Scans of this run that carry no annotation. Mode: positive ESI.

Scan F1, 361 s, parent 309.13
309.131;100.0
291.159;37.6
291.123;32.4
277.102;19.2
273.148;19.6
263.128;20.9
245.154;24.1
245.117;25.8
231.138;23.6
231.102;25.4
217.123;28.0
203.107;29.4
199.112;18.1
191.106;18.5
189.128;21.2
189.091;21.4
185.096;18.2
175.112;19.7
161.096;19.6
159.117;21.7
157.101;19.8
147.080;19.0
145.101;19.7
133.101;24.1
123.080;20.5
109.065;29.9
107.086;22.0
95.049;18.0

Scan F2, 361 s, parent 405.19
405.191;100.0
387.187;35.2
387.137;26.2
369.171;23.0
359.187;13.5
359.149;14.5
341.179;27.8
341.140;18.9
323.164;16.8
309.147;13.3
253.123;14.6
243.090;20.2
239.143;14.4
209.133;15.3
201.092;14.1
185.097;20.3
161.096;13.6
159.117;13.7
145.101;13.4
135.081;17.4
133.101;18.9
121.101;15.5
119.086;16.4
107.086;19.3
105.070;14.0
95.086;15.0
95.049;15.9
83.049;13.9

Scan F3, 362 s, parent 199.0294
176.014;27.2
158.003;44.7
148.019;3.3
125.003;100.0
106.992;42.3
97.008;18.7
78.997;4.3

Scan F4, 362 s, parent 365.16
365.158;100.0
347.187;24.2
347.149;41.4
329.176;21.1
329.138;20.8
319.154;23.8
305.138;16.1
305.039;35.6
301.179;15.8
301.143;35.7
287.129;15.4
273.149;20.8
259.133;21.7
255.138;20.4
241.123;16.7
199.112;19.3
171.118;16.9
161.096;14.8
159.081;15.2
154.062;27.4
145.102;16.3
135.081;15.1
133.101;16.2
123.081;15.4
121.101;15.2
119.085;16.0
107.086;14.6
93.070;15.0

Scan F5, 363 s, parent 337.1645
337.164;100.0
319.155;49.7
319.116;17.4
305.139;22.2
301.143;31.8
291.159;29.7
273.149;40.4
273.114;23.0
259.133;22.1
255.137;17.5
245.154;24.1
231.138;21.9
217.123;20.6
213.127;22.8
203.107;18.8
191.107;17.5
185.133;24.9
173.097;17.7
171.117;19.2
159.117;19.1
157.101;17.2
145.101;21.2
133.101;18.3
121.101;20.0
109.065;18.2
107.086;17.5
95.049;17.4
93.070;17.6

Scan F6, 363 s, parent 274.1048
274.106;9.6
251.089;100.0
219.061;5.4
206.006;3.7
182.990;87.8
173.006;22.5
168.975;11.4
166.995;79.8

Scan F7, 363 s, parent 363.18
363.180;100.0
345.171;46.8
345.133;19.5
327.159;27.3
317.175;27.1
317.139;15.5
303.159;17.1
299.164;40.2
285.148;16.8
271.168;15.4
271.135;15.0
257.154;16.3
243.138;16.2
243.102;14.5
239.144;18.0
229.123;14.1
211.113;14.9
199.112;14.2
183.117;14.7
173.096;14.4
171.117;14.0
157.102;16.6
135.080;13.7
133.102;16.4
119.086;14.2
105.070;14.1
93.070;14.4
83.049;14.8

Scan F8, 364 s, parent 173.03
173.030;3.4
150.014;100.0
132.004;20.3
122.019;65.9
99.003;11.5

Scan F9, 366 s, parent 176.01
176.014;16.4
166.029;6.2
158.003;22.9
148.019;7.6
125.003;100.0
106.992;37.8
97.008;25.4
78.997;4.4

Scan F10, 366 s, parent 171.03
148.019;100.0
130.008;56.8
120.024;44.8
102.013;3.1
97.008;75.5
78.997;9.7

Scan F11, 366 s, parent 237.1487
237.149;100.0
219.138;9.4
201.128;2.5
195.970;3.8
194.966;4.4
191.143;2.3
181.086;16.4
177.128;9.7
173.133;2.8
163.076;9.4
161.096;3.3
159.117;27.1
151.075;2.6
149.096;2.3
144.093;2.1
139.075;3.6
137.060;5.7
135.117;2.0
135.081;5.3
133.101;3.0
131.086;4.6
121.101;2.3
121.065;5.6
119.086;3.3
109.065;4.4
107.086;3.0
99.044;3.5
93.070;3.4

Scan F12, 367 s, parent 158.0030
125.002;100.0
106.992;48.7
97.008;46.0
78.997;10.8

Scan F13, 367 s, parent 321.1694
321.169;100.0
303.159;47.1
303.125;20.3
285.148;28.9
275.164;27.4
275.130;19.1
261.147;19.7
257.154;34.3
257.117;15.8
243.138;18.7
229.122;14.5
215.144;15.0
215.107;17.6
201.127;15.7
201.091;15.5
187.112;22.0
183.117;14.4
173.133;14.5
173.097;14.5
161.096;14.9
159.117;19.5
157.101;17.9
149.097;15.7
145.102;24.3
119.086;20.6
109.065;16.8
107.086;17.1
87.044;14.7

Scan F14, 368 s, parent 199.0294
176.013;27.6
158.003;45.1
148.019;3.5
125.003;100.0
106.992;42.6
97.008;19.0
78.997;3.9

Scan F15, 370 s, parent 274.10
251.089;84.6
197.117;20.4
182.990;100.0
179.107;13.0
173.006;27.7
168.975;13.5
166.995;94.7
161.096;4.8
137.096;4.7
81.070;3.4

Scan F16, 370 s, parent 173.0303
173.030;3.5
150.014;100.0
132.004;21.0
122.019;67.5
99.003;11.9

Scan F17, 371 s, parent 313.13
313.125;100.0
277.144;1.2
213.074;21.9
209.079;38.4
127.037;2.5
121.101;1.3
119.086;1.5
107.086;1.5

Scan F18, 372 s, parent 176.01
176.014;16.2
166.029;6.6
158.003;23.4
148.019;7.8
125.003;100.0
106.992;38.1
97.008;25.0
78.997;4.2

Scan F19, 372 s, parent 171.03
148.019;100.0
130.008;56.9
120.024;46.4
102.013;3.3
97.008;77.9
78.997;9.8

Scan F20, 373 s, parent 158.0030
125.002;100.0
106.992;47.8
97.008;45.8
78.997;10.0

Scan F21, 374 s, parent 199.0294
176.014;28.2
158.003;44.4
148.019;3.3
125.003;100.0
106.992;43.5
97.008;18.6
78.997;3.8

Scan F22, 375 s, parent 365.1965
365.197;76.8
347.180;56.2
347.150;84.8
333.138;60.8
333.072;86.0
329.171;49.6
329.142;51.8
319.154;60.1
301.145;53.6
301.116;47.4
296.130;55.3
287.126;100.0
283.168;42.4
283.133;43.0
273.149;37.2
259.133;38.3
213.127;36.6
181.123;60.2
173.133;38.6
161.097;39.8
159.117;45.4
159.081;41.9
157.101;47.9
145.102;39.5
125.060;41.2
121.065;69.8
119.085;36.7
109.065;38.2

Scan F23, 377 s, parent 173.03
173.030;3.4
150.014;100.0
132.004;20.8
122.019;64.2
99.003;11.4

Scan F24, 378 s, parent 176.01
176.013;16.0
166.029;6.6
158.003;22.8
148.019;7.9
125.003;100.0
106.992;37.2
97.008;25.4
78.997;4.2

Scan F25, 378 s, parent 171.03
148.019;100.0
130.008;57.3
120.024;45.3
102.013;3.4
97.008;76.9
78.997;10.0

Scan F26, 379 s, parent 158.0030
125.002;100.0
106.992;48.5
97.008;45.8
78.997;10.8

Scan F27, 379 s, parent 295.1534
295.152;100.0
277.144;26.9
263.127;25.1
259.134;11.8
249.149;15.6
235.132;15.1
231.139;13.1
221.118;11.6
217.123;21.5
203.107;9.6
189.127;12.7
189.091;9.5
175.112;13.4
175.076;10.5
171.117;9.1
161.096;11.4
159.117;9.7
157.102;10.1
149.096;9.5
145.102;9.5
135.081;8.6
133.102;10.2
127.039;69.8
119.086;12.2
109.065;9.5
107.086;10.0
99.044;11.1
93.070;8.6

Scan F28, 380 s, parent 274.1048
274.106;12.1
251.122;3.5
251.089;78.2
206.006;3.2
182.990;100.0
173.006;29.2
168.975;12.4
166.995;92.8
154.995;4.0

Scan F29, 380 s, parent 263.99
241.105;21.9
240.972;24.5
235.993;4.6
222.962;100.0
194.966;3.4
178.971;14.5
173.006;25.0
154.995;3.3

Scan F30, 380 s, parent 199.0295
176.014;28.2
158.003;45.8
148.019;3.4
125.003;100.0
106.992;43.7
97.008;18.7
78.997;4.3

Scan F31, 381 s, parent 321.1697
321.169;100.0
303.160;50.6
303.124;17.8
285.149;21.8
275.165;28.8
261.148;18.2
257.153;31.3
245.128;14.4
243.139;19.1
229.123;18.1
215.143;15.7
215.108;14.9
203.107;13.1
201.128;14.3
187.112;19.9
175.112;17.7
173.133;17.4
173.096;14.3
159.118;13.5
159.080;13.4
157.102;16.9
147.080;13.8
145.102;16.5
135.080;14.6
133.101;19.9
119.086;13.1
109.065;13.4
105.070;14.0

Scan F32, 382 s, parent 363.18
363.180;96.8
345.171;40.6
345.134;13.4
331.156;16.6
327.160;21.2
317.175;20.8
299.164;34.1
299.128;14.3
285.149;15.7
281.153;17.7
271.169;17.1
257.155;15.0
236.105;100.0
235.096;25.5
218.095;44.7
203.071;26.4
201.092;16.3
194.094;13.8
193.086;18.0
179.072;14.5
173.097;13.4
171.117;14.5
161.059;15.0
159.117;13.1
151.076;13.7
145.102;15.2
123.081;13.5
93.070;14.8

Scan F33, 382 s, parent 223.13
223.132;3.8
205.123;3.3
199.997;9.1
196.982;4.2
194.966;16.5
178.971;100.0
176.981;11.1
166.972;6.7
150.977;3.0

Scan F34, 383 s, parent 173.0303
173.030;3.6
150.014;100.0
132.004;21.1
122.019;65.2
99.003;11.5

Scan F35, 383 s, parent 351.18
351.180;100.0
333.170;57.5
333.134;32.4
315.159;41.2
305.175;36.4
305.138;24.7
287.164;42.9
287.128;21.1
273.149;26.2
269.154;34.7
259.170;21.7
259.132;23.9
255.138;19.8
245.154;20.8
241.159;21.4
227.144;21.3
217.123;25.2
171.117;21.8
161.097;24.0
159.117;25.4
157.101;25.7
149.097;20.2
145.102;34.2
133.101;22.5
123.081;20.4
109.065;21.7
107.086;20.4
95.050;24.2

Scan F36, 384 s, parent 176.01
176.014;15.9
166.029;6.8
158.003;23.1
148.019;8.3
125.003;100.0
106.992;38.0
97.008;25.9
78.997;4.6

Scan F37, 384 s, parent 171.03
148.019;100.0
130.008;57.6
120.024;45.6
102.013;3.2
97.008;76.5
78.997;9.8

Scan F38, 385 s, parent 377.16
377.158;100.0
359.187;15.9
359.149;22.8
354.119;14.2
345.133;12.7
341.174;16.8
341.138;14.9
331.154;31.5
317.138;13.2
313.180;17.0
313.144;18.9
295.169;13.3
285.149;16.3
271.133;17.1
267.139;12.8
253.123;12.8
197.133;14.6
185.096;12.9
173.097;16.3
171.117;13.2
159.117;14.1
145.101;12.5
143.086;15.3
131.086;14.4
121.065;13.3
119.086;14.1
107.086;15.3
81.070;15.3

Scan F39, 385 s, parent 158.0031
125.003;100.0
106.992;48.1
97.008;45.0
78.997;11.2

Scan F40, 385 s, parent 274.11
251.089;79.6
206.007;3.8
182.990;100.0
174.985;3.3
173.006;29.5
168.975;13.5
166.995;97.1
154.995;4.5

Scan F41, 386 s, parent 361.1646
361.164;100.0
343.237;7.1
343.192;11.8
343.155;25.0
325.144;9.1
319.118;7.0
315.160;17.0
301.144;8.4
297.186;7.4
297.149;17.5
283.133;7.4
269.154;19.7
255.137;10.1
241.123;7.2
227.144;7.1
209.133;8.1
187.112;8.5
177.091;8.9
173.096;8.8
171.117;9.6
149.060;7.5
145.102;9.1
121.101;7.4
121.065;9.2
119.086;9.0
107.086;8.8
93.070;7.7
81.070;9.1

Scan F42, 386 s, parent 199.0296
176.013;28.0
158.003;46.0
148.018;3.5
125.002;100.0
106.992;43.2
97.008;19.1
78.997;4.3

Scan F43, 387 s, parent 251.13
240.972;23.7
222.961;100.0
194.966;5.1
178.971;31.5

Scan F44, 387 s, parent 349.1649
349.164;100.0
331.191;17.5
331.154;47.2
313.143;26.1
303.159;30.1
299.101;36.7
289.144;17.4
285.149;46.4
271.133;20.6
257.154;22.3
243.137;21.1
229.122;17.0
207.102;48.5
189.091;20.5
187.113;15.8
173.097;17.4
171.117;15.8
164.083;27.3
163.076;27.5
161.097;23.3
159.118;17.2
157.101;18.0
145.101;17.5
133.101;17.1
119.086;22.3
109.065;16.8
107.086;19.1
93.070;17.6

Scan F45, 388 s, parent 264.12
264.121;12.1
241.105;23.9
240.972;24.4
235.993;4.0
222.961;100.0
194.966;3.8
178.971;14.6
173.006;29.1
154.995;4.2

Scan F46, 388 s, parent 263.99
241.105;22.7
240.972;25.4
235.993;4.7
222.961;100.0
194.966;3.2
178.971;14.3
173.006;27.7
154.995;3.8

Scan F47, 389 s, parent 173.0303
173.030;3.6
150.014;100.0
132.004;21.1
122.019;67.6
99.003;11.8

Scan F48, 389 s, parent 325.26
325.258;74.8
307.154;99.0
293.135;55.2
289.144;65.6
279.159;41.3
261.148;47.7
247.133;66.6
243.138;41.0
205.123;49.8
195.045;85.6
191.107;46.7
187.111;57.7
177.092;55.3
177.034;85.9
173.133;42.0
167.050;77.6
159.117;58.4
151.018;100.0
145.102;41.6
133.102;47.1
123.023;79.4
121.101;52.3
121.065;40.5
119.086;57.5
109.065;56.5
107.086;41.2
97.008;47.5
83.049;54.3

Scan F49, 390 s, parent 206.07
206.067;100.0
200.967;6.3
194.964;3.1
188.057;26.1
182.991;13.7
182.956;17.6
164.057;14.9
153.041;13.4
152.057;77.2
148.075;5.1
146.105;5.2
122.019;4.1
119.086;3.4
116.053;5.0
107.086;3.5
81.070;3.2

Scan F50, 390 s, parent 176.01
176.014;15.9
166.029;6.8
158.003;22.3
148.019;8.2
125.003;100.0
106.992;38.4
97.008;25.4
78.997;4.3

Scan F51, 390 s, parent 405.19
405.189;100.0
387.183;16.6
387.142;12.0
369.171;14.6
359.187;14.2
341.175;18.7
281.153;10.7
267.137;9.5
203.107;10.0
199.112;12.0
197.133;10.5
195.117;8.9
185.097;9.3
175.075;9.0
173.097;12.3
159.081;10.8
157.101;13.2
149.097;9.1
147.081;11.1
135.081;14.3
133.102;9.4
121.101;10.2
119.086;11.0
109.065;11.0
107.086;10.3
93.070;10.6
83.050;11.4
81.070;9.8

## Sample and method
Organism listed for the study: Pseudonitzschia
Acquired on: Q-Exactive
Study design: Untargeted metabolomics of dissolved organic matter from cultures of five Pseudo-nitzschia species and from coastal seawater samples. Cultures were sampled as filtered (DOM) or unfiltered material, alongside culture medium and procedure blanks.
Sample: extract: unfiltered; setting: coastal seawater site; material: coastal seawater dissolved organic matter
Project: Pseudonitzschia Metabolomes
